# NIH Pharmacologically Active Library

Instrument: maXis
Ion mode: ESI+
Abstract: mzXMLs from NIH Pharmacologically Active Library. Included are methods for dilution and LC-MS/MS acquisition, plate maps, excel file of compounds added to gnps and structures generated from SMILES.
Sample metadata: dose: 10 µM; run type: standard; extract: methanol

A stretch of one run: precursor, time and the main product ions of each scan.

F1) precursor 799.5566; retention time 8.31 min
136.111	100
137.109	23
134.096	12
495.263	6
86.014	5
129.095	5
468.790	5
686.442	5
138.084	4
136.077	4
439.205	4
633.340	4
71.963	4
748.408	4
95.902	4
135.097	4
56.947	4
107.072	4
141.098	4
466.315	4
105.906	4
140.105	4
551.327	4
685.444	4
120.996	4
136.021	4
797.560	4
80.955	3

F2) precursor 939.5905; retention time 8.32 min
939.591	100
276.273	40
275.183	39
278.151	36
260.164	36
274.178	35
686.430	33
685.435	28
150.135	25
133.078	24
937.989	24
273.128	23
936.612	23
279.156	22
781.039	21
638.444	21
272.204	21
436.282	20
663.427	20
199.165	19
700.473	19
280.103	19
659.409	19
936.850	19
277.145	18
274.213	18
661.398	18
875.605	18

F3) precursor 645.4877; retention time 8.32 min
645.487	100
147.120	17
642.413	16
397.249	15
452.037	14
561.400	13
150.087	13
433.306	13
618.367	13
641.884	13
643.609	13
229.105	12
422.172	12
357.232	12
598.222	12
603.393	12
283.152	11
429.251	11
540.540	11
619.630	10
605.409	9
602.352	9
643.408	9
199.097	9
619.452	8
628.351	8
643.135	8
642.545	7

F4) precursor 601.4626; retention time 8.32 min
601.464	100
328.166	16
599.318	15
248.217	11
384.023	11
599.376	10
147.114	10
211.105	10
317.262	9
399.350	9
488.995	9
598.899	9
543.455	9
470.257	8
598.397	8
598.493	8
192.099	8
467.296	8
231.213	8
532.013	8
291.309	7
331.359	7
540.837	7
561.437	7
590.874	7
388.404	7
403.209	7
288.749	6

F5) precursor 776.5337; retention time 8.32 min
551.325	100
495.265	75
439.203	69
383.145	59
607.382	47
552.326	29
608.392	29
116.108	26
434.513	25
664.457	25
114.091	21
551.423	21
111.091	20
175.139	20
746.177	20
452.337	18
663.530	18
686.429	18
605.159	17
147.113	17
251.054	17
496.274	17
552.278	17
709.441	17
772.845	17
635.275	16
744.367	16
774.861	16

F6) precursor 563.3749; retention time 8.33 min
563.376	100
561.391	56
225.187	17
404.958	17
557.065	17
389.248	16
393.161	15
530.339	15
345.192	14
553.378	14
118.921	14
217.016	13
522.334	13
559.816	13
560.471	13
205.181	12
524.188	12
122.098	12
506.288	12
383.365	11
135.115	11
506.400	10
447.878	9
168.089	7
325.343	7
364.028	7
259.026	7
495.424	6

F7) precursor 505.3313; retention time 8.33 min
505.329	100
391.186	29
127.034	20
137.131	19
251.041	19
437.880	19
367.267	18
406.228	18
443.361	18
210.132	17
503.326	17
176.068	17
186.124	16
464.293	15
502.355	15
365.176	15
135.118	14
313.100	14
246.190	14
308.112	14
472.357	13
503.417	13
194.082	12
252.052	12
502.422	11
392.223	10
405.206	10
393.469	6

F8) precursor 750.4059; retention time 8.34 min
709.380	100
711.377	50
710.380	28
685.436	23
712.381	17
693.347	16
695.346	15
694.359	10
686.430	8
713.387	7
441.288	5
447.132	5
654.328	5
648.417	5
653.298	5
315.050	4
487.185	4
489.152	4
583.379	4
710.241	4
711.547	4
207.113	3
665.315	3
691.422	3
709.504	3
331.142	3
448.143	3
317.018	3

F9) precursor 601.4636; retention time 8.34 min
601.461	100
217.195	22
421.395	21
569.882	21
598.884	20
147.076	19
497.517	18
585.892	17
328.166	16
289.243	16
401.194	15
219.177	15
303.354	15
306.110	14
535.246	14
526.382	14
511.159	13
598.494	13
361.261	13
599.410	13
598.373	12
231.122	12
374.211	12
550.386	11
599.453	10
599.493	10
487.341	9
592.312	8

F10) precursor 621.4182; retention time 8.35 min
621.416	100
619.456	19
618.423	17
619.397	17
163.072	16
607.325	14
155.069	14
440.086	14
579.454	13
178.083	12
283.253	11
232.164	10
205.173	10
580.359	10
287.148	10
439.260	10
299.140	9
307.092	9
579.339	9
618.521	8
387.209	8
606.227	8
581.309	7
473.283	6
491.335	6
577.343	6
233.178	5
611.000	3

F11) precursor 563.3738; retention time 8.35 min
563.371	100
561.389	22
190.107	17
560.383	14
526.325	13
490.457	13
561.843	12
535.987	12
237.143	12
298.342	11
340.218	11
552.573	11
561.499	11
331.160	10
495.593	10
166.085	9
348.004	9
525.308	9
326.263	8
515.384	8
561.322	8
505.192	8
561.286	8
476.975	8
552.995	7
416.279	7
457.278	6
559.557	6

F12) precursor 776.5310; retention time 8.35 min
495.273	100
439.200	90
551.326	63
552.331	49
114.090	44
109.082	40
607.389	37
109.080	31
108.079	30
384.137	25
608.389	23
497.264	22
496.266	20
664.457	19
663.444	18
219.174	18
494.419	17
110.073	17
328.074	16
773.653	15
116.103	15
327.069	15
227.205	14
751.542	14
85.962	14
97.065	14
116.082	14
353.069	14

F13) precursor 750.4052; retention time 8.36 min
709.377	100
711.379	68
710.387	64
685.436	41
686.439	27
694.354	20
712.387	18
696.344	16
693.345	14
653.314	13
713.373	10
632.421	10
695.340	9
691.405	8
154.063	7
420.236	6
649.271	6
653.355	6
471.149	6
702.413	6
487.189	6
521.196	6
389.154	5
680.329	5
709.635	5
191.146	5
189.165	5
418.760	5

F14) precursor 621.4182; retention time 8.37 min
621.420	100
619.449	21
618.465	19
439.289	18
619.403	15
595.548	14
117.090	14
106.086	14
283.260	14
447.247	14
563.378	13
577.343	13
135.113	12
430.981	12
389.245	11
610.041	11
221.135	10
311.303	10
302.852	9
524.325	7
430.709	7

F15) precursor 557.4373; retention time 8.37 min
557.437	100
555.463	55
213.175	48
111.114	43
206.120	39
329.210	39
108.926	33
555.038	33
539.847	31
316.172	27
555.358	27
513.353	26
555.424	26
245.226	25
412.406	25
346.225	24
506.271	24
554.367	23
254.177	23
125.125	22
290.789	22
547.625	22
540.434	21
555.553	21
516.474	20
538.447	20
549.341	20
553.468	18

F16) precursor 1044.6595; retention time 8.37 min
691.915	100
691.411	90
692.416	78
692.908	56
647.414	47
693.408	42
648.424	31
720.379	22
591.352	20
693.919	20
385.295	16
649.438	11
608.258	11
386.346	11
723.380	10
383.274	10
607.392	10
662.443	9
663.304	9
384.359	8
663.451	8
219.171	7
384.286	7
695.999	7
704.338	7
386.379	7
91.101	7
385.394	7

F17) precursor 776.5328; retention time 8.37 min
495.265	100
607.391	72
439.198	50
608.380	46
551.329	40
609.398	34
664.457	32
760.841	28
497.265	25
114.087	24
419.265	23
467.813	22
116.866	22
553.328	22
383.144	21
663.437	21
270.133	20
536.195	20
385.128	19
730.983	19
109.073	19
116.148	19
458.735	19
773.521	19
80.048	18
118.087	18
660.678	18
459.089	17

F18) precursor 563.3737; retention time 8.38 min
563.373	100
561.329	16
548.567	12
333.275	11
519.732	11
492.748	10
383.844	10
430.259	10
267.038	10
226.950	9
385.339	9
394.216	9
541.388	8
277.143	8
561.397	8
210.990	7
543.460	7
435.335	7
560.259	7
259.802	7
298.342	6
244.752	5
478.302	4
363.926	4
561.546	3
461.275	2

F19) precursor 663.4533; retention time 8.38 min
495.264	100
439.202	85
383.139	60
551.327	38
327.078	32
496.267	30
440.205	24
552.330	20
607.390	15
384.142	14
251.044	7
608.393	6
307.108	6
328.081	6
497.271	6
147.116	4
441.207	3
553.331	3
363.170	3
385.146	3

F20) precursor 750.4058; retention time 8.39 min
709.377	100
711.374	93
710.386	64
685.429	39
712.381	33
693.341	24
695.339	15
687.438	11
713.388	11
694.342	11
333.065	10
387.207	10
441.289	10
471.137	10
315.057	10
503.194	10
653.352	9
521.226	9
416.258	8
686.435	8
655.326	8
691.407	8
696.347	7
487.182	7
709.276	7
629.723	7
679.318	7
655.280	7

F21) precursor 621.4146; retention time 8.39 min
621.417	100
619.410	18
197.917	14
619.360	13
618.443	13
487.328	12
129.978	12
115.078	11
456.180	10
157.061	9
575.336	9
613.166	9
618.748	8
121.992	8
223.878	8
602.562	8
372.254	7
275.155	7
601.385	7
448.295	6
617.551	6
514.278	6
389.260	6
256.836	5
330.197	4
542.068	4
171.062	4

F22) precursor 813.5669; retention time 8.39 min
150.127	100
151.125	27
148.112	23
149.109	22
147.092	16
152.073	15
152.119	12
143.861	9
355.081	9
91.013	9
109.069	8
120.080	8
135.106	8
332.055	8
142.003	7
134.097	7
800.550	7
221.019	7
621.445	7
97.071	7
150.040	7
606.408	7
685.423	7
811.499	7
148.084	7
86.963	6
121.089	6
50.982	6

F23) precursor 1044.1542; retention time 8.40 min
691.411	100
691.913	98
692.407	93
692.914	50
647.424	31
648.420	23
693.410	21
385.289	19
720.390	19
722.378	18
693.909	18
694.918	17
662.453	14
664.311	14
694.429	14
719.376	12
721.430	12
559.585	11
663.442	11
691.776	11
591.347	11
667.324	10
700.415	9
649.431	9
378.338	9
607.409	9
665.318	9
692.242	9

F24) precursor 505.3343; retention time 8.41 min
505.331	100
205.116	23
151.149	21
201.158	21
186.038	20
268.171	19
415.216	19
145.098	18
241.172	17
503.319	17
281.971	15
381.221	15
279.208	14
465.289	14
401.246	14
502.351	14
313.717	13
427.826	11
503.435	11
309.949	6
186.062	3
262.752	2

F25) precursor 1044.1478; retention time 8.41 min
691.415	100
691.912	77
692.410	70
692.913	63
647.416	28
648.414	16
693.421	15
720.377	15
662.435	14
690.788	13
700.415	12
664.317	11
704.374	11
694.419	10
663.448	10
505.022	9
664.422	8
423.101	8
679.410	8
722.379	8
675.333	8
700.905	7
592.251	7
531.752	7
385.288	7
712.930	7
147.115	7
754.360	7

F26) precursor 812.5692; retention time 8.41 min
150.126	100
151.125	27
148.111	25
152.124	19
149.106	15
135.099	13
669.320	12
147.090	11
214.123	10
686.438	10
809.494	10
90.108	9
152.109	9
810.595	9
119.893	8
481.328	8
60.945	8
132.102	8
685.430	8
808.545	8
153.123	7
491.079	7
608.381	7
134.083	7
154.125	7
186.122	7
253.048	7
369.204	7

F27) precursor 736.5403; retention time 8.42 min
647.416	100
692.428	94
594.230	84
551.344	80
195.135	72
723.389	69
721.398	64
692.913	63
650.252	62
233.123	56
383.135	55
733.548	54
734.544	54
131.115	53
420.121	52
641.940	52
710.014	52
693.414	51
712.961	51
607.434	49
725.374	49
402.255	48
404.229	48
591.349	46
607.395	46
663.449	46
691.945	46
543.326	45

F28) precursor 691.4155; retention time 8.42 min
688.441	100
687.439	43
689.442	14
621.412	14
689.563	12
495.265	11
689.509	10
663.448	9
439.222	9
653.738	9
254.069	8
687.841	8
275.165	8
287.085	8
165.086	7
233.078	7
623.427	7
485.112	7
677.052	7
440.195	6
551.321	6
687.554	6
390.243	6
455.365	6
548.292	6
656.296	6
465.255	6
217.113	6

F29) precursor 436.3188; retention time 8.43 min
436.320	100
380.248	15
351.217	13
406.274	11
421.292	8
420.286	7
410.170	6
352.224	5
208.263	5
323.314	5
425.121	5
68.073	5
350.210	5
384.207	5
147.102	5
218.232	5
360.441	5
382.275	5
429.318	5
305.894	4
314.369	4
378.240	4
307.100	4
353.918	4
433.294	4
215.129	4
94.858	4
115.940	4

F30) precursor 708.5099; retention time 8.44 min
495.260	100
439.198	68
608.401	53
687.482	40
664.464	36
607.425	35
552.329	33
603.433	33
698.494	33
706.475	33
648.434	31
591.365	30
147.112	30
163.110	29
496.258	29
547.351	29
607.213	29
382.208	28
496.273	28
580.000	28
705.529	28
206.135	27
360.294	26
551.325	26
587.406	26
647.362	25
278.211	24
479.243	24

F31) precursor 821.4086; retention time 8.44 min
158.095	100
685.435	92
162.125	48
161.107	33
686.442	30
164.150	17
818.947	15
159.097	15
146.084	14
163.129	13
160.106	13
63.906	13
241.107	12
490.497	12
151.027	11
687.426	11
607.402	11
157.084	11
685.577	11
87.883	10
138.093	10
157.131	10
89.085	10
143.079	10
161.053	10
433.215	10
128.961	9
183.214	9

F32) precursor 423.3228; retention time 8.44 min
423.326	100
393.278	24
352.673	22
403.199	18
407.288	17
365.244	17
367.233	15
408.294	15
344.165	14
313.223	14
211.120	14
243.744	13
279.081	13
353.677	13
222.019	13
266.060	13
278.077	13
208.039	12
338.224	12
175.111	12
191.134	12
271.109	12
355.159	12
366.272	12
382.127	12
407.357	12
315.033	11
249.074	11

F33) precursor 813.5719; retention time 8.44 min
150.127	100
148.108	53
151.126	30
147.088	20
149.109	14
148.131	12
811.537	12
608.394	12
134.096	11
150.100	11
674.444	11
135.105	10
347.114	9
210.120	9
554.358	9
115.904	8
136.102	8
136.886	8
152.137	8
85.957	8
155.157	8
725.403	8
486.266	8
551.304	8
636.369	8
666.302	8
154.100	8
496.236	7

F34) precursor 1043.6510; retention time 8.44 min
692.409	100
691.911	61
692.916	49
647.418	44
691.406	39
383.274	22
693.420	20
720.367	20
693.926	19
648.423	15
381.333	14
722.383	13
701.923	12
380.317	12
662.442	10
384.282	10
663.448	9
694.103	9
80.028	8
593.247	8
381.123	8
695.446	8
721.374	8
662.326	8
721.354	8
1014.657	8
379.109	7
691.128	7

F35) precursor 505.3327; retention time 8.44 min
505.332	100
109.096	25
254.853	23
502.407	23
354.151	22
272.113	21
263.091	21
171.120	20
455.497	18
482.905	17
402.447	17
167.940	16
267.142	16
503.353	16
121.922	16
501.334	16
503.416	16
503.297	16
200.143	15
353.155	15
327.195	14
502.342	13
371.237	13
503.309	12
393.201	10
496.976	10
373.226	10
199.137	9

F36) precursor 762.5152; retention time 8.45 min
551.329	100
439.203	88
383.137	81
663.449	76
496.263	61
495.266	48
607.394	43
709.339	43
204.153	40
101.070	38
709.388	38
328.076	37
608.373	37
609.400	37
94.067	36
102.129	36
495.318	35
664.332	34
711.176	33
607.228	32
237.115	31
239.226	31
440.202	31
748.947	31
727.452	30
99.056	29
135.081	29
271.161	28

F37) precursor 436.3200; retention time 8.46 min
436.318	100
420.284	12
380.252	10
378.234	7
350.203	7
421.298	6
337.214	6
352.198	6
129.128	6
279.171	5
364.230	5
280.079	5
381.368	5
324.202	4
407.284	4
174.121	4
215.106	4
323.232	4
381.249	4
404.302	4
406.278	4
69.055	4
157.002	4
340.269	4
109.098	4
276.156	4
326.191	4
291.077	4

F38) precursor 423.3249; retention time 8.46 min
423.329	100
147.116	34
324.655	33
278.079	31
352.679	31
353.178	30
407.290	29
408.287	25
345.659	24
231.194	22
325.149	19
344.654	19
279.084	18
224.012	18
185.113	17
367.328	17
132.005	16
264.050	16
364.039	16
191.145	15
280.063	15
367.118	15
283.155	15
105.066	15
156.100	15
168.084	15
223.021	15
353.676	14

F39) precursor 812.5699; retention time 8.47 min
150.127	100
151.123	67
148.111	61
149.111	22
685.433	22
147.089	17
150.024	15
79.895	12
437.776	11
748.636	11
53.932	11
150.172	11
52.975	10
156.150	10
607.374	10
667.325	10
149.823	10
808.552	10
71.929	10
128.122	10
153.069	10
552.325	10
136.091	9
769.357	9
152.116	9
155.161	9
165.084	9
810.596	9

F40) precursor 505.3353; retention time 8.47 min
505.330	100
465.328	21
109.096	19
207.207	19
295.930	18
230.112	17
421.211	17
502.384	17
159.076	17
445.178	17
464.302	16
476.370	16
321.021	16
503.307	16
184.894	15
250.244	13
315.248	12
350.426	11
167.107	11
248.289	10
393.335	10
267.783	10
467.339	10
456.993	10
238.991	8
503.435	8
126.013	8
477.170	8

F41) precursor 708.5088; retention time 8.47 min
495.264	100
439.192	66
607.397	64
383.138	64
706.476	59
705.805	58
495.309	56
648.432	51
705.492	49
608.385	45
552.326	44
551.328	43
663.458	43
497.264	41
687.473	38
249.165	36
564.857	36
705.584	36
546.368	34
251.026	34
443.261	34
705.484	34
367.107	33
607.031	33
637.328	33
667.493	33
495.827	31
669.459	31

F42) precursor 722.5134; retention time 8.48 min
685.435	100
686.435	19
495.264	10
551.328	7
439.200	6
607.391	5
552.329	3
496.267	3
383.139	3
608.397	3
440.203	2

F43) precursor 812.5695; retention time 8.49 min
150.127	100
151.124	37
148.110	33
810.504	23
149.105	19
663.458	18
409.279	15
685.504	13
66.929	13
148.072	13
132.084	13
147.091	12
500.194	11
439.222	11
148.079	11
78.888	11
413.186	11
131.060	10
135.103	10
353.114	10
507.077	10
235.863	10
511.326	10
150.090	10
566.836	10
728.504	10
773.487	10
227.199	9

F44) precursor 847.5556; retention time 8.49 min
185.108	100
685.431	52
189.137	44
186.129	37
808.000	33
188.106	29
186.108	27
184.110	26
170.082	22
686.430	21
188.133	20
755.500	19
186.098	18
843.579	18
845.056	17
117.968	17
184.813	16
158.963	16
845.095	16
186.173	16
640.936	16
185.075	15
735.154	15
345.310	15
496.258	15
171.109	15
844.987	15
183.160	14

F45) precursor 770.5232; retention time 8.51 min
108.080	100
109.076	40
685.431	26
495.267	19
551.326	16
439.194	12
686.437	11
726.412	8
727.380	8
766.535	8
108.005	8
102.072	7
509.356	7
219.178	7
92.049	6
57.901	6
438.297	6
604.210	6
108.109	6
454.252	6
727.430	6
161.098	6
607.394	6
767.983	6
110.088	6
230.964	6
721.168	6
213.000	6

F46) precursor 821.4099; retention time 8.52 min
685.429	100
158.095	67
162.127	43
686.432	41
161.104	32
687.443	26
819.551	15
157.111	13
488.335	12
495.258	12
159.096	10
589.863	10
735.169	10
819.077	10
164.140	10
157.076	10
123.090	10
151.132	10
156.091	10
496.878	10
133.934	9
252.153	9
685.545	9
473.304	9
789.500	9
370.758	9
677.937	9
703.431	9

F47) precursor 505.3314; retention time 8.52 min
505.330	100
465.319	20
503.361	18
220.218	16
502.332	16
184.880	15
503.417	15
214.123	14
463.282	14
174.093	13
433.269	13
363.208	13
397.145	13
407.264	13
244.158	12
303.306	12
407.320	12
305.243	11
310.846	11
425.946	11
501.343	11
243.027	11
467.343	11
419.856	10
464.418	10
227.097	10
457.222	10
435.231	9

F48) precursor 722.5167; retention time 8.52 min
685.433	100
686.435	22
495.266	10
551.327	8
439.203	8
607.390	6
496.267	5
440.207	3
608.390	3
383.141	3
663.448	2

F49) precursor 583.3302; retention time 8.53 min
583.329	100
581.368	24
201.172	16
581.471	15
568.311	13
488.449	13
539.338	13
442.235	12
463.329	12
171.093	11
219.171	10
581.295	10
160.119	10
384.183	10
289.105	10
497.296	10
568.861	10
203.185	10
123.098	9
109.098	9
158.106	9
206.180	8
371.268	8
426.242	8
580.397	8
262.861	8
417.331	8
418.247	8

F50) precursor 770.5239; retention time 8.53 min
108.080	100
109.078	33
495.256	20
686.444	18
685.438	15
439.220	13
78.987	12
438.281	12
768.511	12
219.173	11
432.871	11
93.076	10
172.113	10
94.094	10
177.155	10
107.919	10
365.895	10
659.102	10
713.120	10
766.986	9
540.355	9
630.388	9
649.556	9
59.067	9
387.260	8
391.273	8
441.247	8
567.253	8

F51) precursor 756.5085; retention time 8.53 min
94.065	100
712.385	84
685.430	64
713.389	45
711.384	29
687.457	27
696.347	27
196.009	25
717.408	23
687.419	23
682.438	21
497.260	20
290.233	20
497.296	19
532.689	19
695.372	19
714.390	19
95.071	18
468.372	18
590.613	18
649.404	18
752.546	18
403.413	16
424.276	16
432.230	16
443.994	16
94.088	16
251.123	16
